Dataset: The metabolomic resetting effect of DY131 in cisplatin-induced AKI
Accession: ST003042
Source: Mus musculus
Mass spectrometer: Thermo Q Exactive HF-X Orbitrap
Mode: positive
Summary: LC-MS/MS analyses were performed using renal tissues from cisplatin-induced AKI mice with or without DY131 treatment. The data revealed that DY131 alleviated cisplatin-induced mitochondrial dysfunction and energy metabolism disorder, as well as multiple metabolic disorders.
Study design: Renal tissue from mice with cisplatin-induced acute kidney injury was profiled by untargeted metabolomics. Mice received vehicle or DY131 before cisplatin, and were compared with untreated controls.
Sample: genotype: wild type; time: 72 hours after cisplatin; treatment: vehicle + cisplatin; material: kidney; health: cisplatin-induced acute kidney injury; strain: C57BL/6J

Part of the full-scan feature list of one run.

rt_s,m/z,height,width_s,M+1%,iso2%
522,139.1,5.6e4,11,-,-
522,325.2,2.0e4,11,-,-
522,179.1,1.7e4,10,-,-
523,948.2,1.6e5,5,51,-
523,205.2,1.5e5,22,-,-
523,948.5,1.4e5,5,-,-
523,948.7,1.3e5,4,-,-
523,948.0,6.9e4,4,-,-
523,336.1,1.4e4,22,-,-
524,991.2,4.1e4,3,-,-
524,991.0,2.5e4,5,-,-
524,300.8,1.1e4,5,-,-
525,165.0,1.6e5,4,-,-
525,284.2,2.2e4,79,-,-
525,317.2,2.0e4,8,-,-
525,201.0,1.9e4,33,-,-
525,195.1,1.7e4,6,-,-
525,210.2,1.6e4,22,-,-
526,484.3,2.8e5,4,21,-
526,288.3,2.1e5,11,17,-
526,311.2,1.7e4,17,-,-
526,279.1,1.4e4,7,-,-
527,664.8,2.9e5,6,33,-
527,665.3,2.3e5,6,-,-
527,673.3,6.4e4,5,-,-
527,673.8,4.4e4,4,-,-
527,117.1,2.3e4,29,-,-
527,221.1,1.7e4,14,-,-
528,159.1,4.1e4,12,-,-
528,322.2,2.1e4,46,-,-
529,158.1,1.1e5,13,-,-
529,139.1,6.3e4,8,-,-
529,197.1,5.2e4,9,-,-
529,259.1,3.3e4,17,-,-
529,280.2,2.9e4,46,-,-
529,325.2,2.8e4,9,-,-
529,134.1,1.6e4,18,-,-
529,276.1,1.6e4,10,-,-
530,116.1,2.8e5,27,-,-
530,165.0,1.5e5,5,-,-
